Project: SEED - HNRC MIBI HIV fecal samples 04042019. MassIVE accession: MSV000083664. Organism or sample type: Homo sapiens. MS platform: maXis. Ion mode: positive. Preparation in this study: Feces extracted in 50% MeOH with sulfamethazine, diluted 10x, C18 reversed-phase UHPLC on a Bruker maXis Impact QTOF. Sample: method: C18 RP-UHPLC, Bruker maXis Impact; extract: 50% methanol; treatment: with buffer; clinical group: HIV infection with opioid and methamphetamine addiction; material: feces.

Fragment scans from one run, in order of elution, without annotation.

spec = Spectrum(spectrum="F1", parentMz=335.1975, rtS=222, ions={101.107: 1, 165.071: 2, 180.080: 14, 181.084: 3, 190.065: 3, 192.078: 4, 193.078: 2, 205.078: 2, 206.082: 11, 207.091: 100, 208.095: 20, 209.095: 2, 292.178: 3})

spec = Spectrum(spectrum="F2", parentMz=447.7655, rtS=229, ions={86.095: 4, 87.045: 5, 89.061: 59, 120.080: 11, 129.101: 9, 133.086: 100, 134.089: 5, 144.079: 15, 166.089: 12, 177.111: 54, 178.118: 6, 188.104: 5, 196.084: 6, 218.097: 7, 221.138: 7, 240.110: 7, 251.076: 4, 265.166: 5, 331.176: 5, 375.195: 4, 391.209: 5, 425.219: 4, 435.213: 5, 437.236: 4})

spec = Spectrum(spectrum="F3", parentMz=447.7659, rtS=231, ions={89.060: 57, 102.067: 19, 110.069: 16, 120.079: 11, 133.085: 100, 136.064: 10, 144.078: 37, 164.069: 10, 177.111: 48, 188.099: 16, 221.140: 10, 233.070: 17})

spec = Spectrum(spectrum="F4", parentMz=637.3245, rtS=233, ions={72.080: 1, 86.096: 4, 110.071: 1, 120.081: 3, 129.102: 7, 136.075: 2, 159.091: 1, 187.145: 2, 200.137: 1, 228.128: 1, 229.154: 2, 271.144: 3, 279.132: 2, 280.144: 2, 343.165: 30, 344.174: 100, 345.175: 21, 346.177: 4, 396.226: 1, 468.243: 2, 469.256: 17, 470.261: 7, 471.263: 2, 512.237: 15, 513.243: 4, 514.255: 2, 637.322: 47})

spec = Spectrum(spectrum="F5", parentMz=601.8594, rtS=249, ions={84.082: 12, 89.061: 37, 102.067: 15, 120.080: 14, 124.080: 20, 129.101: 16, 133.085: 100, 144.077: 17, 155.097: 17, 166.091: 22, 177.111: 31, 178.118: 8, 188.103: 10, 473.274: 13})

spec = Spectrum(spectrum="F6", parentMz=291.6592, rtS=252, ions={91.053: 9, 98.007: 3, 105.069: 5, 115.054: 3, 117.070: 16, 120.080: 17, 121.084: 6, 129.069: 8, 138.037: 100, 139.039: 10, 146.095: 4, 153.049: 3, 158.094: 6, 181.043: 34, 199.051: 3, 250.158: 58, 251.161: 20})

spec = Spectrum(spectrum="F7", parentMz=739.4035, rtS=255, ions={86.097: 2, 120.082: 2, 129.102: 2, 136.074: 3, 144.102: 15, 162.090: 2, 167.072: 2, 168.080: 100, 169.085: 14, 170.096: 2, 184.073: 2, 303.147: 2, 317.168: 2, 329.166: 2, 344.179: 3, 351.191: 44, 352.195: 12, 371.209: 2, 440.230: 3, 518.266: 2, 532.299: 2, 550.302: 18, 551.306: 6, 628.352: 2, 629.349: 2, 721.387: 13, 722.395: 7, 723.390: 2})

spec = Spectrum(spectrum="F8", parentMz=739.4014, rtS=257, ions={86.096: 4, 120.084: 4, 130.085: 4, 136.072: 5, 144.103: 13, 162.093: 6, 168.080: 100, 169.084: 16, 180.100: 5, 183.072: 4, 184.075: 35, 185.081: 4, 303.149: 4, 329.164: 3, 351.191: 50, 352.195: 15, 367.190: 6, 367.232: 23, 368.234: 6, 379.207: 5, 380.213: 3, 550.306: 59, 551.301: 18, 552.314: 5, 720.393: 5, 721.390: 13, 722.390: 7, 737.396: 9})

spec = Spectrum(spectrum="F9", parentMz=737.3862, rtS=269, ions={110.070: 6, 120.081: 14, 129.101: 6, 136.076: 5, 144.100: 7, 160.094: 5, 168.081: 48, 169.084: 7, 179.115: 6, 184.076: 100, 185.082: 6, 196.145: 12, 231.094: 7, 263.140: 5, 335.196: 5, 351.196: 13, 367.236: 83, 368.197: 5, 368.236: 12, 383.228: 7, 530.277: 6, 550.298: 31, 551.308: 11, 644.336: 6, 717.371: 10, 718.361: 7, 737.392: 6})

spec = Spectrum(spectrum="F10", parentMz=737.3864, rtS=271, ions={120.080: 6, 130.085: 3, 136.075: 4, 167.074: 4, 168.081: 100, 169.083: 9, 183.147: 3, 184.075: 75, 185.081: 12, 188.095: 4, 196.148: 6, 331.174: 4, 333.182: 3, 335.195: 3, 351.191: 12, 367.232: 50, 368.236: 8, 513.247: 3, 530.283: 5, 531.270: 4, 550.303: 15, 551.303: 5, 554.319: 3, 685.319: 3, 717.361: 42, 718.360: 19, 719.351: 5, 737.387: 9})

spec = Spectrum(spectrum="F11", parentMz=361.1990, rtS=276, ions={76.040: 2, 88.039: 1, 101.097: 2, 112.075: 5, 136.074: 2, 144.101: 39, 145.066: 1, 145.103: 3, 162.091: 1, 167.073: 7, 168.080: 100, 169.085: 16, 170.092: 2, 351.189: 1})

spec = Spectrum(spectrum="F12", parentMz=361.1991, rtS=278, ions={76.041: 1, 101.096: 2, 112.076: 5, 136.075: 1, 144.102: 40, 145.064: 2, 145.105: 3, 167.072: 8, 168.080: 100, 169.085: 16, 170.093: 2, 184.076: 1, 351.189: 1})

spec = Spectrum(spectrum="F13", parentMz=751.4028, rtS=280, ions={129.053: 3, 129.103: 2, 144.102: 21, 166.085: 7, 167.073: 4, 168.080: 100, 169.084: 13, 304.131: 2, 311.177: 2, 333.162: 5, 347.175: 3, 348.169: 2, 359.174: 2, 381.202: 81, 382.204: 17, 470.242: 2, 545.275: 4, 546.285: 2, 548.283: 6, 562.304: 2, 580.313: 35, 581.314: 14, 658.365: 4, 659.365: 3, 719.374: 3, 733.392: 4, 734.393: 6, 751.401: 51})

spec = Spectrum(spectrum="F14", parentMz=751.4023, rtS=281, ions={120.081: 3, 129.053: 11, 137.060: 4, 144.103: 19, 166.085: 6, 168.080: 100, 169.083: 24, 190.085: 3, 192.101: 4, 333.162: 3, 359.165: 3, 374.184: 4, 381.202: 85, 382.205: 18, 409.226: 3, 470.242: 3, 545.274: 3, 548.283: 3, 549.284: 4, 580.312: 34, 581.317: 16, 582.318: 4, 658.367: 7, 719.379: 3, 733.396: 5, 734.391: 3, 748.414: 3, 751.401: 56})

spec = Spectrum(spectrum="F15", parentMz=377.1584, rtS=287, ions={98.006: 100, 99.009: 6, 107.048: 7, 116.018: 4, 117.070: 4, 120.082: 6, 138.037: 19, 140.051: 9, 147.080: 5, 155.027: 59, 156.047: 24, 159.078: 4, 160.113: 5, 169.079: 14, 187.089: 19, 195.056: 4, 204.044: 4, 206.122: 4, 213.070: 17, 214.082: 4, 266.154: 26, 267.156: 5, 284.161: 14, 301.191: 6, 344.264: 3, 361.281: 4, 363.156: 4})

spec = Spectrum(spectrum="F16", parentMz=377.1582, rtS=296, ions={91.054: 5, 98.006: 100, 99.009: 5, 100.001: 2, 105.069: 2, 116.016: 4, 117.070: 8, 120.080: 7, 126.036: 2, 154.031: 12, 155.027: 44, 156.031: 3, 157.023: 2, 172.042: 29, 185.074: 7, 203.083: 17, 204.088: 3, 211.053: 3, 217.081: 2, 229.063: 34, 230.066: 3, 231.061: 2, 250.158: 27, 251.162: 8, 268.169: 12, 285.196: 4, 300.138: 14, 347.154: 3})

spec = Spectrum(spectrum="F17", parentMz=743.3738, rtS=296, ions={129.102: 7, 144.101: 3, 186.096: 10, 253.116: 13, 335.194: 7, 343.163: 31, 344.166: 7, 557.271: 15, 558.272: 8, 559.282: 4, 570.321: 3, 574.278: 5, 711.358: 4, 712.333: 4, 743.374: 100})

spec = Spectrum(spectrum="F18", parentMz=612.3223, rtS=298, ions={86.095: 4, 133.083: 5, 251.158: 4, 317.148: 26, 318.152: 6, 331.167: 22, 332.169: 4, 411.237: 4, 466.242: 5, 484.245: 100, 485.246: 41, 486.249: 7, 571.264: 5, 609.333: 6, 610.334: 13})

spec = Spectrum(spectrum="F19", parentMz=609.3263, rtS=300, ions={173.070: 7, 181.043: 5, 199.053: 13, 305.883: 5, 311.175: 7, 317.150: 25, 318.155: 5, 331.167: 20, 332.166: 6, 343.158: 6, 484.245: 100, 485.247: 28, 486.251: 9, 609.334: 16})

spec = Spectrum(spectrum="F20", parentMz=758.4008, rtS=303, ions={120.082: 6, 144.101: 34, 146.094: 6, 172.095: 6, 203.069: 9, 221.072: 4, 335.195: 100, 336.198: 24, 381.189: 4, 459.275: 4, 477.233: 4, 497.244: 4, 552.270: 17, 553.269: 4, 569.296: 8, 570.297: 7, 587.309: 14, 588.299: 5, 665.362: 5, 666.348: 4, 740.382: 25, 741.389: 12, 755.397: 4})

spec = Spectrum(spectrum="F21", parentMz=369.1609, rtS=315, ions={70.999: 4, 98.006: 48, 100.002: 4, 100.971: 3, 126.037: 5, 156.048: 100, 157.052: 11, 158.043: 6, 187.090: 10, 213.069: 36, 214.076: 3, 250.158: 19, 256.093: 3, 268.171: 4, 284.141: 6})

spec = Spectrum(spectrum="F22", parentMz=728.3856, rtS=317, ions={120.081: 7, 129.071: 2, 129.102: 3, 144.102: 51, 145.102: 3, 191.071: 8, 253.118: 3, 303.170: 3, 335.197: 100, 336.199: 19, 337.199: 2, 343.161: 2, 351.165: 3, 377.150: 4, 386.211: 3, 447.227: 5, 522.266: 4, 539.290: 3, 541.276: 4, 557.297: 26, 558.299: 12, 559.295: 3, 635.345: 9, 636.355: 6, 696.352: 2, 710.377: 3, 711.385: 2, 728.384: 20})

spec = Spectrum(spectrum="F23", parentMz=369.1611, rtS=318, ions={70.996: 2, 91.054: 5, 98.006: 100, 99.009: 5, 100.001: 3, 116.016: 4, 117.069: 8, 120.080: 6, 129.069: 3, 138.037: 18, 140.052: 5, 146.096: 2, 155.027: 56, 156.047: 16, 157.023: 2, 157.050: 2, 158.096: 2, 169.080: 10, 187.090: 14, 195.058: 5, 213.069: 14, 250.158: 32, 251.162: 6, 266.133: 3, 268.169: 9, 284.142: 10, 285.196: 3, 347.159: 2})

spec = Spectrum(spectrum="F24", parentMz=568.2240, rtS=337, ions={145.076: 13, 166.088: 10, 169.051: 5, 187.064: 5, 192.079: 27, 209.110: 4, 319.123: 6, 320.130: 4, 321.128: 5, 334.129: 21, 335.134: 7, 336.150: 100, 337.118: 5, 337.153: 40, 360.126: 6, 378.139: 5, 396.147: 7, 427.165: 4, 437.262: 10, 489.202: 6, 507.196: 4, 515.224: 7})

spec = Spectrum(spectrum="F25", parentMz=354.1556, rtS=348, ions={70.994: 3, 91.054: 5, 98.006: 56, 99.011: 2, 100.002: 2, 105.070: 2, 115.053: 3, 116.017: 2, 117.069: 11, 120.081: 5, 121.066: 2, 126.037: 100, 127.039: 8, 128.035: 5, 129.070: 4, 131.084: 2, 144.046: 2, 157.079: 21, 158.084: 3, 169.079: 3, 183.059: 38, 184.060: 3, 250.160: 21, 251.163: 3, 254.133: 8, 268.170: 4, 269.172: 2, 347.160: 3})

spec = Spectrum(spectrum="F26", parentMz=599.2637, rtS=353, ions={142.938: 22, 144.933: 2, 164.920: 2, 311.126: 100, 312.130: 19, 313.124: 10, 314.122: 1, 329.137: 5, 330.149: 2, 599.265: 9})

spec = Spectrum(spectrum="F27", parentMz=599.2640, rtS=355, ions={142.938: 20, 171.066: 3, 311.125: 100, 312.129: 21, 313.126: 11, 329.139: 4, 394.117: 2, 599.261: 6})

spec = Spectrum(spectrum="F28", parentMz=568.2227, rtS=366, ions={145.075: 69, 146.080: 9, 157.075: 5, 169.051: 10, 171.045: 5, 192.080: 38, 193.085: 6, 210.090: 6, 311.126: 11, 319.125: 9, 321.122: 5, 334.132: 39, 335.142: 16, 336.150: 100, 337.153: 23, 360.126: 8, 378.135: 6, 380.127: 6, 396.147: 6, 398.140: 8, 423.187: 6, 504.194: 5, 505.186: 6})

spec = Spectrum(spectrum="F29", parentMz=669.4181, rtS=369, ions={133.087: 1, 669.419: 100})

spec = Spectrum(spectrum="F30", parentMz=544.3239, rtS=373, ions={89.060: 6, 102.068: 1, 133.085: 8, 144.076: 3, 147.080: 2, 166.089: 2, 173.095: 1, 177.111: 4, 188.102: 1, 221.139: 1, 259.205: 1, 287.143: 1, 305.157: 2, 349.181: 2, 393.208: 3, 407.205: 1, 437.234: 5, 438.243: 1, 481.264: 5, 482.266: 1, 495.257: 2, 525.289: 6, 526.289: 1, 539.282: 2, 541.308: 3, 541.816: 2, 542.317: 1, 544.321: 100})

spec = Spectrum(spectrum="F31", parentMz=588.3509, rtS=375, ions={89.059: 4, 133.085: 5, 144.078: 1, 166.089: 2, 177.114: 2, 210.114: 1, 316.186: 100, 317.189: 18, 318.201: 2, 334.199: 1, 393.207: 1, 481.260: 2, 525.286: 3, 539.280: 2, 567.391: 1, 569.313: 3, 585.338: 1, 588.347: 54})

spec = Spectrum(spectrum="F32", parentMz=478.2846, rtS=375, ions={89.060: 13, 133.086: 18, 147.079: 10, 155.010: 4, 155.067: 5, 166.087: 4, 177.111: 12, 191.107: 4, 199.091: 4, 261.130: 6, 305.153: 6, 316.195: 4, 337.267: 13, 338.275: 5, 349.196: 4, 393.211: 6, 407.198: 4, 421.213: 4, 437.236: 7, 438.237: 5, 451.227: 5, 465.253: 4, 478.281: 100})

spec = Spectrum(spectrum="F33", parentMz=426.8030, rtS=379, ions={90.055: 62, 109.102: 4, 183.173: 5, 223.137: 13, 239.132: 4, 241.148: 19, 243.165: 6, 257.142: 3, 259.158: 15, 261.173: 7, 266.178: 48, 267.183: 8, 272.222: 12, 277.170: 6, 282.176: 4, 284.190: 100, 285.192: 17, 286.197: 4, 302.200: 77, 303.204: 19, 310.168: 65, 311.173: 10, 320.211: 16, 328.178: 96, 329.181: 21, 332.173: 5, 346.189: 25, 399.215: 10})

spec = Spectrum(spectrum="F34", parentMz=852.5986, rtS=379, ions={254.211: 2, 272.221: 3, 284.189: 1, 302.201: 1, 310.168: 7, 311.125: 2, 311.172: 1, 316.186: 100, 317.189: 1, 328.179: 16, 329.183: 3, 346.191: 4, 399.216: 7, 400.218: 1, 417.228: 2, 493.402: 2, 511.413: 2, 537.396: 4, 538.396: 1, 581.383: 72, 582.387: 27, 583.390: 5, 587.401: 1, 599.395: 4, 600.397: 1, 757.471: 7, 758.474: 2})

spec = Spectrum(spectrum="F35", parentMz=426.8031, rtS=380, ions={90.054: 58, 183.173: 5, 223.137: 12, 241.145: 13, 252.269: 8, 254.212: 6, 259.157: 27, 261.172: 7, 266.177: 46, 267.184: 10, 272.220: 12, 277.169: 8, 282.175: 6, 284.190: 92, 285.193: 16, 288.184: 5, 300.185: 6, 302.201: 86, 303.206: 18, 310.170: 53, 311.172: 8, 320.211: 14, 328.179: 100, 329.183: 18, 330.184: 5, 346.188: 35, 373.236: 6, 399.214: 11})

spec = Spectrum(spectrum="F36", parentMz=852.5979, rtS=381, ions={254.210: 1, 272.223: 2, 284.190: 2, 302.200: 1, 310.169: 7, 311.125: 3, 316.186: 100, 317.191: 2, 328.180: 16, 329.183: 3, 346.190: 4, 399.217: 6, 400.221: 1, 417.226: 1, 493.405: 2, 510.344: 1, 511.413: 2, 537.393: 4, 581.384: 64, 582.387: 22, 583.390: 6, 587.396: 1, 599.392: 4, 752.514: 1, 757.472: 7, 758.471: 2})

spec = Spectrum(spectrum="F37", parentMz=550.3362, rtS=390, ions={118.065: 1, 132.066: 2, 143.039: 2, 145.075: 9, 171.068: 11, 180.077: 2, 192.081: 16, 209.103: 2, 210.089: 3, 243.094: 1, 309.139: 2, 319.120: 11, 320.128: 4, 321.129: 7, 322.132: 1, 332.122: 3, 333.126: 4, 334.134: 30, 335.139: 10, 336.150: 100, 337.153: 20, 362.144: 9, 363.142: 2, 364.137: 1, 380.155: 4, 382.149: 1, 506.212: 3, 550.337: 95})

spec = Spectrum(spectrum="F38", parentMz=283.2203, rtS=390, ions={95.089: 4, 114.026: 12, 128.038: 4, 283.220: 100})

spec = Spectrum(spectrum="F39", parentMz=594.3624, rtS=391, ions={591.366: 4, 594.361: 100})

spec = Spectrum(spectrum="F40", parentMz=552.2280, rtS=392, ions={145.076: 12, 146.078: 2, 165.069: 2, 171.067: 8, 173.066: 2, 192.080: 20, 193.084: 3, 209.110: 2, 210.093: 3, 257.096: 2, 309.137: 2, 319.121: 11, 320.121: 3, 321.129: 6, 322.131: 2, 332.119: 4, 333.126: 6, 334.132: 33, 335.138: 14, 336.150: 100, 337.152: 24, 338.155: 3, 362.142: 9, 364.139: 3, 380.152: 4, 470.238: 2, 506.207: 2, 550.334: 39})

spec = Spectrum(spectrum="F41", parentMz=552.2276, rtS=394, ions={89.060: 4, 133.085: 5, 144.075: 3, 145.075: 10, 171.067: 17, 172.072: 4, 192.080: 19, 209.109: 4, 210.090: 3, 232.133: 3, 233.190: 6, 319.124: 8, 321.127: 4, 332.120: 7, 333.124: 3, 334.133: 50, 335.137: 14, 336.150: 100, 337.151: 35, 353.168: 8, 362.136: 6, 364.137: 5, 451.227: 5, 506.216: 3, 522.308: 5, 522.814: 4, 530.300: 4, 550.337: 36})

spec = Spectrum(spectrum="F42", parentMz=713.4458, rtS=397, ions={713.446: 100})

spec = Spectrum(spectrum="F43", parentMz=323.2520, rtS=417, ions={93.071: 2, 113.016: 25, 114.024: 4, 127.032: 12, 128.038: 2, 169.080: 4, 323.250: 100})

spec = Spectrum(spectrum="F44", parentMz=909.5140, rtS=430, ions={146.096: 6, 161.136: 6, 167.075: 5, 168.080: 100, 169.085: 11, 322.190: 4, 333.182: 6, 335.195: 4, 348.223: 7, 371.207: 5, 424.242: 7, 499.277: 7, 500.279: 4, 515.297: 4, 534.305: 20, 535.314: 8, 539.312: 60, 540.320: 29, 541.317: 5, 628.347: 6, 703.383: 27, 704.392: 5, 705.393: 4, 738.430: 12, 816.461: 8, 877.482: 4, 892.493: 4, 909.510: 55})

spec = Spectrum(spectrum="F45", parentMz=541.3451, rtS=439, ions={90.978: 5, 133.087: 8, 481.368: 21, 538.338: 8, 541.346: 100})

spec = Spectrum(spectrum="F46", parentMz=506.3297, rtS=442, ions={89.060: 1, 208.042: 10, 209.046: 1, 467.346: 2, 488.320: 100, 489.323: 37, 490.321: 9, 491.327: 2, 506.329: 2})

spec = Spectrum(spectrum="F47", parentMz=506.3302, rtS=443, ions={140.054: 2, 171.096: 1, 208.042: 12, 209.045: 2, 248.069: 1, 470.312: 2, 488.319: 100, 489.324: 35, 490.323: 9, 506.329: 1})

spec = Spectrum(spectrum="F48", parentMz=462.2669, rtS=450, ions={208.043: 39, 209.051: 6, 416.274: 4, 444.256: 66, 445.261: 30, 446.260: 5, 462.266: 100})

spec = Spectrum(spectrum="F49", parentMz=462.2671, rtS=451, ions={181.031: 2, 196.045: 2, 208.042: 49, 209.030: 3, 209.050: 6, 210.039: 3, 388.237: 2, 416.263: 5, 444.192: 2, 444.259: 75, 445.260: 24, 446.264: 6, 462.268: 100})

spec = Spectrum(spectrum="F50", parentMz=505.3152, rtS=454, ions={208.041: 11, 431.235: 5, 488.321: 33, 489.326: 14, 505.314: 100})

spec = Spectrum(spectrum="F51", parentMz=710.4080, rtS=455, ions={128.952: 8, 148.004: 51, 149.997: 8, 361.259: 6, 486.266: 100, 487.268: 15, 488.255: 7, 504.272: 11, 505.281: 9, 567.384: 5, 567.416: 6, 585.396: 19, 586.397: 12, 692.400: 26, 693.401: 10, 694.382: 8, 710.405: 26})
